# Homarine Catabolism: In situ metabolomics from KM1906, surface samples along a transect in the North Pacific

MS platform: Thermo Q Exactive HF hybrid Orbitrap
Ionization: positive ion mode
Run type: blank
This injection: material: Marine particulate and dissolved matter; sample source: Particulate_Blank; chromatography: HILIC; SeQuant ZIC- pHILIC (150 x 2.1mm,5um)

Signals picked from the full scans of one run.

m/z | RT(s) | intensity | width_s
241.019 | 786 | 2.5e5 | 166
237.987 | 786 | 2.0e5 | 161
73.532 | 789 | 1.3e5 | 10
95.044 | 793 | 5.2e5 | 81
124.038 | 805 | 2.1e5 | 647
102.034 | 806 | 2.5e5 | 266
82.538 | 807 | 3.6e5 | 129
83.061 | 810 | 6.1e5 | 40
125.020 | 810 | 1.4e5 | 106
94.046 | 813 | 3.3e6 | 802
73.532 | 813 | 1.5e5 | 157
437.997 | 813 | 1.3e5 | 151
112.062 | 814 | 1.5e5 | 13
184.029 | 815 | 1.5e5 | 84
141.005 | 815 | 1.4e5 | 137
102.034 | 816 | 2.4e5 | 68
100.076 | 818 | 2.2e5 | 81
62.061 | 826 | 7.1e5 | 6
60.065 | 826 | 4.7e5 | 484
95.050 | 826 | 1.2e5 | 14
369.051 | 827 | 2.5e5 | 27
165.064 | 827 | 1.2e5 | 54
183.029 | 828 | 9.2e5 | 643
231.983 | 828 | 2.3e5 | 151
140.021 | 829 | 1.6e5 | 207
414.981 | 829 | 1.2e5 | 106
207.073 | 831 | 1.2e5 | 502
75.056 | 833 | 4.0e5 | 169
62.061 | 841 | 6.9e5 | 126
60.045 | 855 | 3.9e5 | 287
161.971 | 856 | 1.4e5 | 21
284.004 | 857 | 3.7e5 | 25
384.935 | 857 | 2.4e5 | 20
223.005 | 857 | 1.8e5 | 19
299.981 | 857 | 1.4e5 | 24
363.961 | 857 | 1.1e5 | 21
202.997 | 858 | 3.8e6 | 21
218.975 | 858 | 5.9e5 | 21
260.001 | 858 | 5.2e5 | 20
224.979 | 858 | 3.5e5 | 24
348.968 | 858 | 2.9e5 | 25
317.991 | 858 | 2.7e5 | 16
179.981 | 858 | 1.7e5 | 17
292.942 | 858 | 1.3e5 | 15
286.001 | 858 | 1.2e5 | 24
244.024 | 859 | 3.7e6 | 21
133.028 | 859 | 2.6e5 | 13
294.975 | 859 | 1.3e5 | 16
494.869 | 859 | 1.2e5 | 13
350.932 | 859 | 1.2e5 | 14
221.008 | 860 | 1.3e6 | 19
204.995 | 860 | 5.8e5 | 20
276.965 | 860 | 5.3e5 | 17
242.977 | 860 | 2.8e5 | 25
391.959 | 860 | 1.9e5 | 12
465.926 | 860 | 1.8e5 | 13
258.955 | 860 | 1.7e5 | 22
236.985 | 860 | 1.4e5 | 21
95.044 | 861 | 5.0e5 | 32
203.998 | 861 | 4.3e5 | 20
420.901 | 862 | 1.9e5 | 19
260.988 | 862 | 1.3e5 | 23
83.061 | 863 | 5.7e5 | 22
114.559 | 863 | 2.1e5 | 45
82.538 | 866 | 3.7e5 | 71
304.978 | 866 | 1.4e5 | 25
83.061 | 873 | 5.5e5 | 63
60.045 | 880 | 4.5e5 | 36
142.002 | 883 | 1.6e5 | 27
72.081 | 883 | 1.2e5 | 40
82.538 | 886 | 3.3e5 | 7
437.997 | 890 | 1.3e5 | 98
227.018 | 891 | 3.0e5 | 457
269.125 | 891 | 2.9e5 | 42
88.076 | 891 | 2.8e5 | 98
123.041 | 892 | 3.1e7 | 699
124.041 | 892 | 4.1e6 | 694
181.031 | 892 | 3.3e6 | 651
95.045 | 896 | 3.8e5 | 7
102.022 | 898 | 4.1e5 | 232
125.020 | 901 | 1.4e5 | 44
140.021 | 902 | 1.5e5 | 69
114.956 | 903 | 1.6e5 | 56
165.064 | 903 | 1.3e5 | 143
125.045 | 905 | 2.7e5 | 671
95.050 | 905 | 1.2e5 | 31
95.044 | 909 | 4.9e5 | 88
60.058 | 910 | 1.4e5 | 78
122.007 | 912 | 5.1e5 | 350
224.037 | 915 | 1.1e5 | 102
82.538 | 920 | 4.0e5 | 37
102.034 | 920 | 2.4e5 | 115
112.062 | 920 | 1.6e5 | 15
72.081 | 920 | 1.5e5 | 38
75.100 | 923 | 1.2e5 | 397
259.008 | 923 | 1.1e5 | 198
111.040 | 924 | 1.9e5 | 516
95.050 | 925 | 1.2e5 | 10
82.538 | 928 | 3.5e5 | 14
86.061 | 928 | 1.3e5 | 239
102.092 | 929 | 1.1e5 | 234
83.061 | 936 | 5.5e5 | 24
182.031 | 937 | 7.7e5 | 419
114.092 | 937 | 5.8e5 | 231
92.037 | 941 | 4.4e5 | 29
104.071 | 942 | 4.2e5 | 34
60.058 | 944 | 1.6e5 | 52
118.035 | 947 | 3.4e5 | 219
75.056 | 952 | 3.9e5 | 35
239.022 | 955 | 5.6e5 | 445
84.012 | 955 | 5.3e5 | 294
82.538 | 958 | 4.2e5 | 37
95.050 | 958 | 1.4e5 | 18
112.062 | 970 | 1.4e5 | 22
114.559 | 971 | 2.0e5 | 100
142.002 | 971 | 1.5e5 | 82
75.056 | 973 | 3.8e5 | 21
88.076 | 974 | 2.7e5 | 73
92.037 | 980 | 4.6e5 | 113
104.071 | 981 | 4.4e5 | 345
124.087 | 981 | 2.6e5 | 315
103.051 | 981 | 1.8e5 | 367
82.538 | 985 | 3.9e5 | 15
60.058 | 986 | 1.4e5 | 12
83.061 | 987 | 5.4e5 | 67
197.009 | 988 | 1.1e6 | 641
114.092 | 988 | 5.7e5 | 74
75.056 | 989 | 4.0e5 | 25
95.044 | 990 | 4.8e5 | 26
95.050 | 991 | 1.5e5 | 26
73.532 | 994 | 1.4e5 | 102
271.008 | 996 | 1.4e5 | 457
60.058 | 996 | 1.2e5 | 9
102.022 | 1007 | 4.4e5 | 77
140.021 | 1009 | 1.7e5 | 73
95.044 | 1014 | 4.3e5 | 14
167.047 | 1014 | 2.3e5 | 452
114.559 | 1015 | 1.8e5 | 143
95.050 | 1015 | 1.4e5 | 16
75.056 | 1021 | 4.4e5 | 36
140.997 | 1021 | 1.1e5 | 165
165.064 | 1027 | 1.2e5 | 67
118.035 | 1030 | 3.9e5 | 86
114.092 | 1039 | 5.7e5 | 36
149.023 | 1040 | 4.9e5 | 1306
102.022 | 1045 | 4.9e5 | 70
140.021 | 1047 | 1.5e5 | 44
102.034 | 1049 | 2.7e5 | 57
83.061 | 1049 | 5.2e5 | 35
82.538 | 1050 | 4.8e5 | 105
101.026 | 1054 | 3.0e5 | 3
118.035 | 1056 | 3.3e5 | 4
112.062 | 1057 | 1.3e5 | 15
95.050 | 1059 | 1.7e5 | 48
73.532 | 1060 | 1.2e5 | 20
448.952 | 1063 | 1.2e5 | 14
257.933 | 1064 | 2.8e6 | 16
303.902 | 1064 | 3.9e5 | 15
88.076 | 1064 | 2.9e5 | 67
320.929 | 1064 | 1.2e5 | 15
114.092 | 1065 | 6.0e5 | 11
262.888 | 1065 | 1.1e5 | 14
344.929 | 1066 | 4.2e5 | 16
274.959 | 1066 | 2.2e5 | 15
95.050 | 1066 | 1.6e5 | 11
84.012 | 1067 | 5.3e5 | 141
321.913 | 1067 | 1.2e5 | 15
118.035 | 1070 | 4.3e5 | 22
60.065 | 1072 | 2.7e5 | 144
95.050 | 1099 | 1.4e5 | 14
184.124 | 1105 | 1.1e5 | 32
185.127 | 1107 | 2.3e6 | 35
102.034 | 1109 | 2.3e5 | 59
82.538 | 1110 | 4.4e5 | 14
95.050 | 1110 | 1.3e5 | 7
165.064 | 1110 | 1.2e5 | 19
88.076 | 1112 | 2.7e5 | 41
112.062 | 1113 | 1.8e5 | 8
95.044 | 1114 | 5.0e5 | 111
100.076 | 1114 | 2.4e5 | 342
72.082 | 1114 | 1.5e5 | 25
102.022 | 1117 | 4.7e5 | 34
166.046 | 1119 | 1.5e6 | 656
101.985 | 1119 | 1.1e5 | 298
182.024 | 1119 | 2.2e5 | 451
114.092 | 1120 | 6.7e5 | 68
113.108 | 1122 | 1.3e5 | 142
75.056 | 1123 | 4.5e5 | 85
92.037 | 1123 | 3.2e5 | 190
82.538 | 1125 | 4.3e5 | 18
102.034 | 1126 | 2.4e5 | 174
116.002 | 1128 | 3.1e5 | 394
60.045 | 1131 | 6.0e5 | 48
142.002 | 1134 | 1.7e5 | 182
118.035 | 1135 | 4.7e5 | 10
95.044 | 1140 | 4.4e5 | 19
82.538 | 1141 | 4.3e5 | 16
157.980 | 1142 | 1.5e5 | 450
95.050 | 1149 | 1.9e5 | 44
60.045 | 1152 | 5.9e5 | 14
125.020 | 1155 | 1.5e5 | 252
102.022 | 1156 | 5.1e5 | 35
140.021 | 1166 | 1.8e5 | 210
75.056 | 1167 | 4.4e5 | 37
198.009 | 1168 | 1.3e5 | 179
95.050 | 1169 | 2.0e5 | 17
112.062 | 1169 | 1.5e5 | 13
88.076 | 1173 | 2.8e5 | 64
313.000 | 1175 | 6.7e5 | 627
102.022 | 1175 | 5.2e5 | 25
122.007 | 1175 | 5.0e5 | 137
95.044 | 1177 | 4.5e5 | 52
95.050 | 1178 | 2.2e5 | 7
240.998 | 1179 | 1.9e5 | 431
134.999 | 1179 | 1.1e5 | 91
151.035 | 1182 | 1.8e5 | 666
75.056 | 1185 | 4.8e5 | 20
241.019 | 1185 | 2.5e5 | 445
156.983 | 1185 | 1.3e5 | 381
165.064 | 1185 | 1.1e5 | 118
95.050 | 1187 | 2.1e5 | 19
102.022 | 1188 | 5.6e5 | 19
142.002 | 1190 | 1.8e5 | 40
116.002 | 1191 | 3.3e5 | 58
171.960 | 1193 | 1.2e5 | 93
284.988 | 1194 | 1.4e5 | 147
97.992 | 1196 | 3.6e6 | 654
139.018 | 1196 | 3.3e6 | 699
200.042 | 1197 | 2.1e5 | 451
180.045 | 1197 | 5.3e5 | 700
75.056 | 1197 | 4.7e5 | 27
240.022 | 1197 | 2.4e5 | 445
269.011 | 1198 | 4.5e5 | 457
199.042 | 1199 | 7.6e5 | 632
103.051 | 1199 | 2.0e5 | 92
199.006 | 1199 | 1.7e5 | 445
142.052 | 1203 | 8.9e5 | 639
155.982 | 1204 | 9.9e5 | 452
95.050 | 1205 | 1.9e5 | 7
102.022 | 1210 | 5.5e5 | 11
182.078 | 1210 | 2.9e5 | 458
237.987 | 1210 | 2.1e5 | 247
73.532 | 1215 | 1.5e5 | 206
82.538 | 1217 | 4.7e5 | 12
95.050 | 1217 | 2.0e5 | 13
88.076 | 1218 | 2.7e5 | 34
95.044 | 1223 | 4.3e5 | 5
270.012 | 1225 | 1.3e5 | 210
95.050 | 1230 | 2.3e5 | 13
102.022 | 1233 | 5.5e5 | 25
62.061 | 1235 | 3.5e5 | 86
140.997 | 1240 | 1.3e5 | 224
318.112 | 1243 | 2.8e5 | 637
212.074 | 1243 | 2.3e5 | 27
102.092 | 1243 | 1.1e5 | 172
114.092 | 1244 | 6.2e5 | 153
112.062 | 1244 | 2.4e5 | 6
119.069 | 1244 | 1.5e5 | 437
210.058 | 1244 | 1.2e5 | 212
259.148 | 1244 | 1.2e5 | 33
75.056 | 1245 | 4.9e5 | 56
72.082 | 1245 | 1.7e5 | 11
88.076 | 1246 | 2.7e5 | 24
231.116 | 1249 | 1.2e6 | 209
118.035 | 1249 | 5.8e5 | 115
100.076 | 1250 | 2.5e5 | 104
118.065 | 1252 | 1.7e6 | 636
158.027 | 1252 | 1.0e6 | 208
102.022 | 1253 | 6.2e5 | 16
95.050 | 1253 | 2.8e5 | 41
414.981 | 1255 | 1.3e5 | 189
216.086 | 1256 | 6.6e5 | 213
231.983 | 1256 | 3.0e5 | 444
159.016 | 1256 | 2.2e5 | 211
91.543 | 1256 | 1.1e5 | 10
215.093 | 1257 | 1.5e6 | 209
140.004 | 1257 | 5.7e5 | 454
82.538 | 1257 | 5.5e5 | 48
177.055 | 1257 | 1.4e5 | 657
60.045 | 1258 | 7.6e5 | 114
74.061 | 1258 | 1.2e5 | 153
88.076 | 1260 | 2.9e5 | 57
142.002 | 1262 | 1.6e5 | 74
95.044 | 1263 | 4.5e5 | 64
93.022 | 1264 | 1.1e5 | 411
201.039 | 1266 | 2.3e5 | 457
314.997 | 1266 | 1.9e5 | 452
83.015 | 1270 | 4.9e5 | 230
116.002 | 1270 | 3.8e5 | 118
173.993 | 1270 | 2.4e5 | 438
102.022 | 1271 | 6.9e5 | 31
116.989 | 1272 | 1.1e5 | 66
118.035 | 1273 | 5.6e5 | 37
157.029 | 1273 | 2.2e5 | 457
95.050 | 1278 | 2.6e5 | 15
142.055 | 1283 | 2.8e5 | 630
60.045 | 1283 | 7.8e5 | 31
113.108 | 1283 | 1.3e5 | 63
75.056 | 1284 | 4.6e5 | 15
73.532 | 1285 | 1.3e5 | 38
141.005 | 1286 | 1.5e5 | 205
158.015 | 1287 | 8.2e5 | 445
114.956 | 1290 | 2.2e5 | 197
216.006 | 1290 | 1.4e5 | 150
82.014 | 1291 | 3.4e6 | 630
132.966 | 1292 | 2.3e5 | 132
61.040 | 1293 | 8.2e5 | 207
82.538 | 1293 | 5.2e5 | 14
142.002 | 1296 | 1.5e5 | 43
95.050 | 1297 | 2.7e5 | 14
100.025 | 1298 | 4.1e6 | 447
176.026 | 1298 | 1.5e5 | 199
184.057 | 1298 | 1.4e5 | 31
118.035 | 1299 | 6.3e5 | 28
134.999 | 1301 | 1.5e5 | 107
130.933 | 1301 | 1.2e5 | 207
143.049 | 1303 | 1.1e6 | 649
225.021 | 1303 | 9.2e5 | 631
168.044 | 1303 | 2.4e5 | 568
190.957 | 1303 | 1.6e5 | 214
141.051 | 1303 | 6.9e6 | 663
95.044 | 1304 | 3.9e5 | 26
102.022 | 1306 | 6.3e5 | 26
82.538 | 1306 | 5.1e5 | 13
125.020 | 1306 | 1.7e5 | 127
114.092 | 1307 | 5.9e5 | 25
88.076 | 1308 | 2.5e5 | 5
223.097 | 1308 | 1.2e5 | 547
101.026 | 1309 | 5.5e5 | 36
141.001 | 1309 | 5.5e5 | 210
143.030 | 1309 | 3.6e5 | 131
116.989 | 1309 | 1.3e5 | 37
214.090 | 1310 | 1.4e7 | 433
72.081 | 1310 | 1.5e5 | 10
112.062 | 1311 | 1.6e5 | 9
62.061 | 1312 | 3.0e5 | 25
95.050 | 1312 | 2.7e5 | 11
88.076 | 1312 | 2.7e5 | 6
163.133 | 1312 | 2.0e5 | 28
96.958 | 1312 | 1.1e5 | 112
60.045 | 1313 | 7.9e5 | 15
122.007 | 1313 | 5.4e5 | 73
75.056 | 1313 | 4.8e5 | 28
120.033 | 1313 | 1.1e5 | 174
160.013 | 1313 | 2.4e5 | 213
102.034 | 1313 | 1.8e5 | 28
228.069 | 1314 | 3.6e5 | 477
314.002 | 1314 | 2.3e5 | 449
94.547 | 1314 | 2.1e5 | 4
232.120 | 1314 | 1.8e5 | 30
125.020 | 1314 | 1.5e5 | 5
